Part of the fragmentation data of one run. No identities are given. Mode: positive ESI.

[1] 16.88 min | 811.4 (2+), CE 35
737.1 ... 100; 736.3 ... 80; 680.1 ... 71; 788.2 ... 26; 1164.5 ... 22; 666.1 ... 18; 722.7 ... 18; 681.1 ... 17; 1165.5 ... 14; 1065.5 ... 10; 1221.5 ... 10; 793.5 ... 8; 789.0 ... 7; 1222.6 ... 7; 801.7 ... 7; 667.0 ... 6; 794.1 ... 6; 1066.5 ... 6; 727.8 ... 5; 994.4 ... 5; 1166.7 ... 5; 792.7 ... 5; 456.4 ... 4; 723.6 ... 4; 1223.7 ... 4; 995.5 ... 4; 308.1 ... 4; 671.4 ... 3

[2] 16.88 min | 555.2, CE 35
372.0 ... 100; 371.0 ... 68; 537.8 ... 35; 536.8 ... 29; 519.8 ... 27; 549.0 ... 26; 356.0 ... 23; 542.9 ... 23; 511.9 ... 18; 482.0 ... 18; 508.7 ... 15; 538.9 ... 15; 457.6 ... 15; 484.3 ... 14; 499.2 ... 13; 510.9 ... 12; 543.9 ... 11; 482.8 ... 11; 445.9 ... 10; 539.8 ... 10; 509.5 ... 10; 545.4 ... 10; 546.5 ... 9; 526.7 ... 9; 518.6 ... 8; 452.2 ... 8; 447.6 ... 7; 450.4 ... 6; 453.7 ... 6; 309.6 ... 6; 399.2 ... 5; 336.4 ... 5; 492.4 ... 5; 426.9 ... 5; 378.9 ... 4; 448.4 ... 4

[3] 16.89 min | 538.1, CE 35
520.1 ... 100; 491.7 ... 55; 524.8 ... 39; 528.7 ... 35; 505.0 ... 30; 283.1 ... 27; 471.2 ... 26; 523.3 ... 25; 472.3 ... 23; 281.2 ... 23; 469.9 ... 22; 521.8 ... 21; 496.5 ... 19; 509.8 ... 16; 509.0 ... 16; 273.3 ... 16; 450.1 ... 16; 299.0 ... 15; 425.9 ... 14; 521.0 ... 14; 282.0 ... 12; 494.7 ... 12; 493.2 ... 12; 494.0 ... 12; 308.4 ... 10; 506.1 ... 10; 298.2 ... 9; 446.4 ... 9; 510.5 ... 8; 438.1 ... 8; 477.1 ... 7; 433.6 ... 7; 395.8 ... 7; 531.2 ... 6; 238.2 ... 6; 315.9 ... 6

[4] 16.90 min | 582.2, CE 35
370.9 ... 100; 355.1 ... 29; 518.8 ... 10; 223.1 ... 5; 267.0 ... 4; 281.1 ... 4; 207.1 ... 3

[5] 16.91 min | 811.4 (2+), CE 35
736.6 ... 100; 680.1 ... 48; 788.1 ... 18; 1164.6 ... 17; 737.6 ... 16; 666.1 ... 12; 722.6 ... 11; 681.0 ... 10; 793.6 ... 9; 1165.5 ... 9; 1221.6 ... 8; 801.7 ... 6; 1065.4 ... 6; 789.1 ... 6; 1222.6 ... 6; 994.5 ... 4; 1166.5 ... 4; 667.0 ... 3; 1066.5 ... 3

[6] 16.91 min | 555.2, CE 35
372.1 ... 100; 371.0 ... 57; 543.0 ... 48; 519.9 ... 35; 537.4 ... 31; 536.6 ... 27; 539.7 ... 23; 355.0 ... 23; 356.1 ... 22; 508.8 ... 20; 538.4 ... 20; 517.1 ... 20; 535.8 ... 17; 482.0 ... 17; 461.3 ... 15; 475.1 ... 15; 458.0 ... 12; 526.3 ... 12; 530.4 ... 12; 531.3 ... 12; 468.3 ... 12; 467.1 ... 11; 332.7 ... 11; 533.7 ... 11; 410.7 ... 9; 268.0 ... 8; 428.8 ... 8; 525.0 ... 7; 459.0 ... 7; 507.3 ... 7; 469.2 ... 7; 522.4 ... 7; 388.1 ... 6; 527.7 ... 6; 462.2 ... 6; 379.2 ... 5

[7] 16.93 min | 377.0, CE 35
308.9 ... 100; 307.9 ... 34

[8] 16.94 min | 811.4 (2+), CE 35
736.6 ... 100; 680.1 ... 45; 737.6 ... 17; 1164.5 ... 16; 788.1 ... 15; 666.1 ... 12; 681.0 ... 10; 1165.6 ... 10; 1221.6 ... 8; 722.4 ... 8; 1065.5 ... 7; 793.3 ... 6; 801.7 ... 6; 723.1 ... 5; 1222.6 ... 5; 1066.5 ... 5; 788.9 ... 5; 794.1 ... 5; 727.7 ... 4; 994.5 ... 4; 1166.6 ... 3; 666.9 ... 3

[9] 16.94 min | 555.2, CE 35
372.0 ... 100; 370.9 ... 51; 537.1 ... 38; 519.9 ... 32; 356.1 ... 29; 539.3 ... 25; 536.3 ... 22; 508.8 ... 20; 548.3 ... 18; 540.0 ... 17; 529.6 ... 16; 510.3 ... 15; 513.8 ... 13; 538.0 ... 12; 540.8 ... 10; 499.3 ... 9; 223.4 ... 9; 523.4 ... 8; 511.1 ... 8; 543.1 ... 8; 355.0 ... 7; 407.1 ... 7; 294.3 ... 7; 483.2 ... 7; 427.9 ... 7; 463.5 ... 7; 549.0 ... 6; 534.4 ... 5; 526.6 ... 5; 547.4 ... 5; 240.2 ... 5; 386.9 ... 4; 207.0 ... 4; 467.4 ... 4; 497.6 ... 4; 431.2 ... 4

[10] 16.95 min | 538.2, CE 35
520.1 ... 100; 492.0 ... 52; 520.9 ... 49; 504.7 ... 44; 514.8 ... 35; 523.2 ... 32; 465.4 ... 25; 283.3 ... 23; 446.0 ... 23; 500.0 ... 22; 502.2 ... 22; 312.1 ... 19; 526.2 ... 17; 466.1 ... 16; 281.4 ... 15; 521.9 ... 14; 461.5 ... 14; 493.6 ... 14; 294.2 ... 14; 497.1 ... 13; 530.5 ... 13; 478.9 ... 12; 371.6 ... 12; 250.1 ... 12; 458.0 ... 11; 525.4 ... 11; 524.7 ... 11; 253.3 ... 8; 510.4 ... 8; 386.1 ... 8; 474.8 ... 8; 297.1 ... 7; 308.1 ... 7; 509.3 ... 7; 524.0 ... 7; 467.5 ... 7

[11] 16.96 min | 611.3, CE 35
449.2 ... 100; 398.3 ... 89; 397.4 ... 51; 448.3 ... 38; 578.3 ... 34; 399.3 ... 16; 450.2 ... 15; 437.2 ... 13; 366.4 ... 13; 195.1 ... 13; 369.2 ... 9; 579.3 ... 7; 436.2 ... 6; 368.3 ... 6; 236.1 ... 5; 593.3 ... 5; 196.0 ... 5; 365.3 ... 5; 367.4 ... 4; 237.3 ... 4; 592.3 ... 3; 337.4 ... 3

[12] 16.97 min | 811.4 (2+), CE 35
736.6 ... 100; 680.6 ... 29; 679.9 ... 27; 788.1 ... 19; 737.5 ... 19; 1164.6 ... 16; 722.7 ... 14; 666.1 ... 14; 1165.6 ... 10; 793.2 ... 10; 1065.5 ... 9; 1221.6 ... 7; 801.7 ... 7; 1222.6 ... 4; 727.6 ... 4; 723.7 ... 4; 994.4 ... 4; 1066.5 ... 4; 789.1 ... 4; 1166.6 ... 3

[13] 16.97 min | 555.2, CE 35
372.0 ... 100; 371.0 ... 74; 537.2 ... 41; 508.8 ... 39; 519.8 ... 30; 536.3 ... 21; 467.5 ... 19; 540.8 ... 19; 538.3 ... 18; 543.1 ... 17; 499.1 ... 16; 505.7 ... 15; 356.0 ... 14; 506.9 ... 14; 491.3 ... 12; 355.0 ... 11; 533.1 ... 11; 235.1 ... 11; 482.5 ... 10; 539.9 ... 10; 526.5 ... 9; 462.0 ... 9; 544.1 ... 9; 530.8 ... 8; 251.1 ... 7; 535.0 ... 7; 498.3 ... 6; 452.4 ... 6; 458.7 ... 5; 407.3 ... 5; 460.9 ... 5; 501.3 ... 5; 454.1 ... 5; 297.9 ... 4; 344.0 ... 4; 523.1 ... 4

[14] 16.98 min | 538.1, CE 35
520.0 ... 100; 522.0 ... 50; 469.9 ... 43; 497.0 ... 39; 282.1 ... 36; 491.9 ... 35; 437.4 ... 32; 504.2 ... 29; 505.1 ... 28; 466.1 ... 27; 523.2 ... 25; 283.1 ... 24; 509.0 ... 23; 520.9 ... 21; 281.1 ... 20; 459.6 ... 19; 528.8 ... 18; 372.3 ... 17; 501.9 ... 16; 451.1 ... 16; 515.6 ... 14; 400.4 ... 13; 426.3 ... 12; 493.5 ... 11; 484.8 ... 11; 240.8 ... 9; 442.9 ... 9; 518.9 ... 8; 306.2 ... 8; 301.0 ... 8; 366.8 ... 7; 311.3 ... 7; 439.3 ... 7; 355.9 ... 7; 463.3 ... 7; 529.6 ... 6

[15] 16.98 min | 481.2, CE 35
439.9 ... 100; 463.3 ... 27; 445.9 ... 9; 465.9 ... 8; 457.5 ... 7; 464.0 ... 6; 434.8 ... 5; 456.1 ... 3

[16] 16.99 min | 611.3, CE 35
449.2 ... 100; 398.3 ... 96; 448.2 ... 43; 397.2 ... 41; 578.2 ... 34; 399.3 ... 17; 450.3 ... 16; 437.2 ... 13; 195.1 ... 12; 366.2 ... 11; 369.2 ... 10; 579.2 ... 8; 436.2 ... 8; 196.1 ... 6; 365.2 ... 6; 368.2 ... 6; 593.3 ... 5; 236.2 ... 5; 237.3 ... 4; 435.3 ... 3

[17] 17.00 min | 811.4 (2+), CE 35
736.6 ... 100; 680.6 ... 29; 679.8 ... 29; 737.5 ... 17; 1164.5 ... 17; 666.1 ... 13; 787.9 ... 11; 788.6 ... 10; 1165.6 ... 10; 793.2 ... 9; 722.5 ... 9; 723.2 ... 7; 1065.5 ... 7; 1221.6 ... 6; 794.1 ... 6; 801.7 ... 5; 1066.5 ... 5; 1222.6 ... 4; 727.7 ... 4; 994.6 ... 4; 1166.5 ... 4

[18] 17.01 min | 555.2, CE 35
372.1 ... 100; 537.1 ... 52; 539.9 ... 51; 371.2 ... 46; 542.6 ... 35; 505.9 ... 23; 548.6 ... 23; 519.8 ... 18; 508.7 ... 17; 356.1 ... 17; 533.2 ... 15; 468.4 ... 13; 513.7 ... 12; 526.2 ... 11; 528.8 ... 10; 536.2 ... 10; 447.0 ... 10; 226.3 ... 9; 538.1 ... 8; 528.1 ... 8; 540.7 ... 8; 511.8 ... 7; 512.4 ... 7; 433.1 ... 6; 530.3 ... 6; 543.3 ... 6; 509.6 ... 6; 281.1 ... 6; 267.0 ... 6; 511.0 ... 6; 467.8 ... 5; 527.2 ... 5; 520.7 ... 5; 469.6 ... 4; 341.1 ... 4; 507.9 ... 4

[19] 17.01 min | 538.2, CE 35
520.8 ... 100; 520.0 ... 77; 496.9 ... 51; 491.7 ... 41; 283.1 ... 41; 510.2 ... 39; 471.8 ... 30; 523.6 ... 27; 521.9 ... 25; 522.8 ... 22; 281.5 ... 20; 498.0 ... 20; 478.1 ... 19; 494.6 ... 18; 504.8 ... 16; 469.9 ... 15; 282.2 ... 13; 480.6 ... 12; 483.2 ... 11; 446.2 ... 11; 519.0 ... 11; 232.7 ... 11; 502.2 ... 11; 474.7 ... 10; 438.1 ... 10; 425.8 ... 10; 300.0 ... 10; 534.8 ... 9; 464.6 ... 9; 511.4 ... 8; 538.0 ... 8; 457.0 ... 8; 508.1 ... 8; 466.2 ... 7; 493.2 ... 7; 424.7 ... 7

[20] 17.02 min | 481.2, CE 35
439.9 ... 100; 463.5 ... 19; 456.9 ... 10; 457.7 ... 6; 418.8 ... 6; 472.4 ... 6; 434.8 ... 6; 466.0 ... 5; 465.1 ... 4; 445.7 ... 4; 462.9 ... 3; 445.0 ... 3

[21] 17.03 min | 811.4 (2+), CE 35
736.6 ... 100; 680.1 ... 48; 788.2 ... 19; 1164.6 ... 17; 737.5 ... 13; 722.6 ... 12; 1165.6 ... 9; 681.1 ... 8; 665.8 ... 7; 666.6 ... 7; 1065.5 ... 7; 794.0 ... 6; 802.0 ... 5; 1222.7 ... 5; 727.6 ... 5; 1221.6 ... 5; 995.5 ... 5; 793.0 ... 4; 1066.5 ... 4; 789.1 ... 4; 723.5 ... 3

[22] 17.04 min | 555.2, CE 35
372.2 ... 100; 542.8 ... 38; 508.7 ... 33; 370.9 ... 30; 519.6 ... 28; 538.3 ... 23; 535.7 ... 23; 537.6 ... 21; 468.9 ... 20; 539.9 ... 19; 356.1 ... 18; 536.6 ... 17; 426.9 ... 17; 509.7 ... 14; 554.9 ... 14; 447.0 ... 12; 525.0 ... 11; 510.9 ... 11; 525.8 ... 10; 408.2 ... 9; 511.9 ... 8; 484.4 ... 8; 530.2 ... 8; 466.9 ... 8; 529.3 ... 7; 534.3 ... 7; 548.2 ... 7; 460.9 ... 7; 458.3 ... 7; 282.1 ... 6; 355.2 ... 6; 549.1 ... 6; 441.0 ... 6; 407.3 ... 6; 450.1 ... 6; 513.7 ... 6

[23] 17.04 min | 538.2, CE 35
520.1 ... 100; 492.0 ... 70; 521.0 ... 37; 523.0 ... 31; 469.9 ... 30; 282.2 ... 28; 496.5 ... 22; 462.0 ... 22; 281.1 ... 20; 501.0 ... 19; 524.0 ... 17; 521.9 ... 15; 508.7 ... 14; 472.1 ... 13; 509.6 ... 12; 446.2 ... 11; 493.7 ... 11; 284.0 ... 11; 400.9 ... 10; 371.1 ... 10; 529.3 ... 10; 506.5 ... 8; 380.0 ... 8; 514.8 ... 8; 447.3 ... 8; 308.1 ... 7; 503.9 ... 7; 491.0 ... 7; 402.4 ... 7; 474.1 ... 7; 396.2 ... 7; 380.9 ... 7; 301.1 ... 7; 463.4 ... 6; 510.2 ... 5; 334.2 ... 5

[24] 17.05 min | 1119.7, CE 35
1088.1 ... 100; 729.6 ... 36; 973.5 ... 33; 1003.1 ... 12

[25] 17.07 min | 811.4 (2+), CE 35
737.1 ... 100; 736.3 ... 99; 680.1 ... 83; 788.1 ... 30; 1164.5 ... 26; 666.1 ... 22; 722.7 ... 22; 1165.5 ... 19; 793.6 ... 14; 681.1 ... 12; 801.7 ... 12; 1065.5 ... 12; 1222.7 ... 9; 1221.6 ... 9; 789.2 ... 7; 1066.5 ... 7; 738.0 ... 7; 994.4 ... 6; 728.1 ... 6; 1166.5 ... 6; 723.6 ... 5; 792.8 ... 5; 667.0 ... 5; 308.3 ... 4; 439.1 ... 4; 995.4 ... 3; 456.3 ... 3; 794.4 ... 3; 555.4 ... 3; 1223.6 ... 3

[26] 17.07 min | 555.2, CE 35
371.9 ... 100; 370.9 ... 44; 519.7 ... 28; 537.2 ... 25; 536.2 ... 24; 540.0 ... 23; 508.9 ... 16; 548.7 ... 12; 538.2 ... 11; 356.0 ... 10; 451.8 ... 10; 355.1 ... 9; 482.4 ... 9; 539.1 ... 8; 379.0 ... 7; 465.3 ... 7; 522.1 ... 6; 267.0 ... 6; 542.8 ... 6; 416.8 ... 6; 491.8 ... 6; 418.8 ... 5; 458.1 ... 5; 524.8 ... 5; 527.9 ... 5; 506.1 ... 5; 409.0 ... 5; 533.4 ... 5; 462.8 ... 5; 474.9 ... 4; 543.4 ... 4; 402.4 ... 4; 513.7 ... 4; 439.9 ... 4; 224.0 ... 4; 511.9 ... 3

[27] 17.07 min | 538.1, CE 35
519.8 ... 100; 520.9 ... 63; 523.0 ... 30; 424.9 ... 29; 446.0 ... 27; 469.9 ... 26; 496.8 ... 22; 471.9 ... 22; 494.1 ... 22; 509.8 ... 20; 515.2 ... 20; 223.2 ... 19; 492.0 ... 19; 281.1 ... 19; 452.9 ... 18; 522.1 ... 17; 505.0 ... 16; 478.7 ... 15; 281.9 ... 15; 501.6 ... 14; 463.1 ... 14; 355.2 ... 13; 525.5 ... 12; 451.9 ... 11; 443.8 ... 11; 516.5 ... 11; 477.1 ... 9; 510.4 ... 9; 326.3 ... 8; 251.0 ... 8; 427.5 ... 8; 506.6 ... 7; 300.2 ... 7; 483.2 ... 7; 369.0 ... 6; 308.9 ... 6

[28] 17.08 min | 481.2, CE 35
439.8 ... 100; 463.5 ... 21; 462.6 ... 9; 445.9 ... 8; 457.5 ... 7; 434.8 ... 6; 465.7 ... 5; 466.9 ... 4; 372.1 ... 4; 376.0 ... 4; 407.1 ... 3; 456.6 ... 3

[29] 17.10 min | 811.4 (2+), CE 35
737.0 ... 100; 736.3 ... 90; 680.0 ... 69; 1164.5 ... 26; 788.6 ... 21; 666.1 ... 21; 722.7 ... 18; 787.8 ... 15; 1165.5 ... 14; 1221.6 ... 12; 681.0 ... 11; 793.1 ... 10; 1065.5 ... 10; 1222.6 ... 9; 728.2 ... 8; 801.7 ... 8; 794.0 ... 8; 1066.5 ... 7; 1166.6 ... 6; 994.4 ... 6; 738.0 ... 5; 308.1 ... 5; 456.3 ... 4; 1223.6 ... 4; 995.4 ... 3; 666.9 ... 3; 538.3 ... 3; 723.5 ... 3; 1067.6 ... 3

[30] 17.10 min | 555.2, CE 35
372.0 ... 100; 371.1 ... 43; 539.9 ... 36; 542.4 ... 33; 537.1 ... 27; 356.1 ... 24; 536.3 ... 20; 509.2 ... 18; 543.8 ... 18; 541.0 ... 17; 467.5 ... 16; 538.3 ... 16; 466.7 ... 16; 520.0 ... 14; 526.6 ... 14; 476.5 ... 13; 519.2 ... 13; 510.7 ... 11; 522.8 ... 11; 482.0 ... 10; 528.0 ... 9; 484.1 ... 8; 508.4 ... 7; 525.8 ... 7; 511.6 ... 7; 444.6 ... 7; 458.3 ... 7; 506.0 ... 7; 465.0 ... 7; 355.2 ... 7; 434.9 ... 6; 482.8 ... 6; 267.0 ... 6; 493.5 ... 5; 507.4 ... 5; 420.3 ... 5

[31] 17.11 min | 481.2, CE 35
440.0 ... 100; 463.4 ... 16; 439.3 ... 9; 457.1 ... 8; 457.8 ... 6; 435.5 ... 5; 434.7 ... 5; 462.7 ... 4; 446.2 ... 4; 319.1 ... 4; 456.1 ... 3; 472.5 ... 3; 441.1 ... 3

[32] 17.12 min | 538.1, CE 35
520.0 ... 100; 504.9 ... 55; 520.8 ... 36; 471.7 ... 31; 469.8 ... 24; 492.0 ... 18; 283.0 ... 16; 517.9 ... 15; 445.9 ... 15; 522.0 ... 15; 462.3 ... 13; 454.7 ... 13; 426.0 ... 13; 522.9 ... 12; 282.2 ... 12; 497.0 ... 12; 458.7 ... 11; 491.1 ... 11; 281.1 ... 11; 502.9 ... 10; 299.3 ... 10; 499.6 ... 10; 195.1 ... 10; 470.5 ... 10; 374.8 ... 9; 523.7 ... 9; 314.2 ... 9; 495.5 ... 9; 430.4 ... 9; 408.6 ... 8; 447.9 ... 7; 444.4 ... 7; 383.1 ... 7; 421.3 ... 7; 506.1 ... 6; 344.1 ... 6

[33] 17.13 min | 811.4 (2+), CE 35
736.6 ... 100; 680.1 ... 44; 737.6 ... 22; 1164.5 ... 14; 666.0 ... 11; 1165.5 ... 10; 788.5 ... 9; 722.4 ... 9; 681.0 ... 9; 723.1 ... 8; 787.9 ... 8; 793.3 ... 7; 1221.6 ... 7; 1065.6 ... 6; 1222.7 ... 5; 801.5 ... 5; 727.7 ... 5; 1166.5 ... 4; 1066.5 ... 4; 794.1 ... 4; 789.3 ... 3; 667.1 ... 3; 994.5 ... 3

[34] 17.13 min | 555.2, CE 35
372.1 ... 100; 371.1 ... 42; 537.2 ... 26; 519.6 ... 21; 536.3 ... 18; 528.7 ... 16; 540.5 ... 15; 542.9 ... 15; 508.9 ... 13; 356.1 ... 13; 505.7 ... 11; 513.6 ... 11; 473.9 ... 9; 531.6 ... 8; 466.9 ... 8; 495.9 ... 8; 511.7 ... 8; 461.1 ... 7; 548.8 ... 6; 498.6 ... 6; 525.2 ... 6; 548.0 ... 6; 538.4 ... 5; 526.5 ... 5; 522.1 ... 5; 452.4 ... 5; 520.3 ... 5; 539.3 ... 5; 483.0 ... 5; 355.0 ... 4; 405.7 ... 4; 402.0 ... 4; 455.0 ... 4; 522.9 ... 4; 416.9 ... 4; 529.8 ... 3

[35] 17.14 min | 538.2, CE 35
520.0 ... 100; 505.0 ... 30; 520.9 ... 30; 469.8 ... 26; 494.1 ... 21; 507.0 ... 19; 282.2 ... 19; 491.8 ... 19; 283.0 ... 16; 503.0 ... 14; 523.0 ... 13; 481.5 ... 13; 281.3 ... 12; 510.3 ... 11; 514.4 ... 11; 405.2 ... 10; 451.7 ... 10; 372.2 ... 10; 379.7 ... 10; 422.1 ... 9; 418.6 ... 9; 375.7 ... 8; 355.2 ... 8; 493.1 ... 8; 431.2 ... 7; 522.1 ... 7; 523.9 ... 7; 195.2 ... 7; 464.9 ... 6; 433.9 ... 6; 502.2 ... 6; 517.5 ... 6; 443.7 ... 6; 496.5 ... 6; 484.3 ... 6; 446.1 ... 5

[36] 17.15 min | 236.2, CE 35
166.2 ... 100; 86.1 ... 28; 87.2 ... 16; 151.1 ... 8; 221.1 ... 4

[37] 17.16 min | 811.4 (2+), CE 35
736.6 ... 100; 680.1 ... 53; 737.5 ... 21; 1164.5 ... 16; 722.7 ... 13; 666.1 ... 12; 787.8 ... 11; 1165.6 ... 10; 1221.6 ... 8; 793.7 ... 8; 681.1 ... 8; 788.5 ... 8; 802.0 ... 7; 1065.5 ... 6; 1066.5 ... 4; 994.4 ... 4; 793.0 ... 4; 1222.6 ... 3; 308.2 ... 3

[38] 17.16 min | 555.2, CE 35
371.9 ... 100; 371.0 ... 94; 542.9 ... 74; 548.4 ... 50; 536.8 ... 38; 509.2 ... 36; 519.9 ... 31; 531.8 ... 28; 356.1 ... 27; 533.0 ... 26; 539.8 ... 24; 355.0 ... 20; 538.1 ... 18; 519.2 ... 16; 526.4 ... 16; 546.4 ... 16; 538.8 ... 14; 522.6 ... 14; 266.9 ... 13; 508.5 ... 10; 520.8 ... 9; 524.3 ... 9; 495.0 ... 9; 407.2 ... 9; 467.0 ... 9; 534.7 ... 9; 452.3 ... 8; 528.1 ... 8; 549.0 ... 7; 285.1 ... 7; 268.1 ... 7; 423.9 ... 7; 523.7 ... 6; 458.3 ... 6; 535.5 ... 6; 436.7 ... 6

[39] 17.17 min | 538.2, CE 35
520.1 ... 100; 520.9 ... 69; 491.8 ... 45; 505.0 ... 35; 529.6 ... 23; 497.1 ... 20; 518.6 ... 18; 445.9 ... 17; 509.6 ... 14; 469.9 ... 13; 377.1 ... 11; 283.2 ... 11; 510.3 ... 10; 508.0 ... 9; 522.1 ... 8; 266.0 ... 8; 438.5 ... 8; 498.7 ... 7; 292.1 ... 7; 439.3 ... 6; 195.3 ... 6; 356.1 ... 6; 424.5 ... 6; 365.9 ... 6; 478.0 ... 5; 494.6 ... 5; 153.1 ... 5; 282.1 ... 5; 407.3 ... 5; 475.0 ... 5; 300.6 ... 5; 463.9 ... 5; 303.4 ... 5; 315.4 ... 5; 531.5 ... 4; 479.0 ... 4

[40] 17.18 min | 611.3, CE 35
398.3 ... 100; 449.2 ... 100; 448.2 ... 44; 397.3 ... 42; 578.3 ... 35; 450.2 ... 20; 399.2 ... 15; 195.1 ... 14; 366.2 ... 13; 437.2 ... 12; 369.3 ... 11; 579.3 ... 7; 436.4 ... 7; 196.1 ... 7; 368.2 ... 6; 365.2 ... 6; 236.1 ... 5; 237.2 ... 4; 593.3 ... 4; 367.3 ... 3; 592.2 ... 3

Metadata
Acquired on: LTQ-FT (Thermo Fisher Scientific)
This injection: blank injection
Data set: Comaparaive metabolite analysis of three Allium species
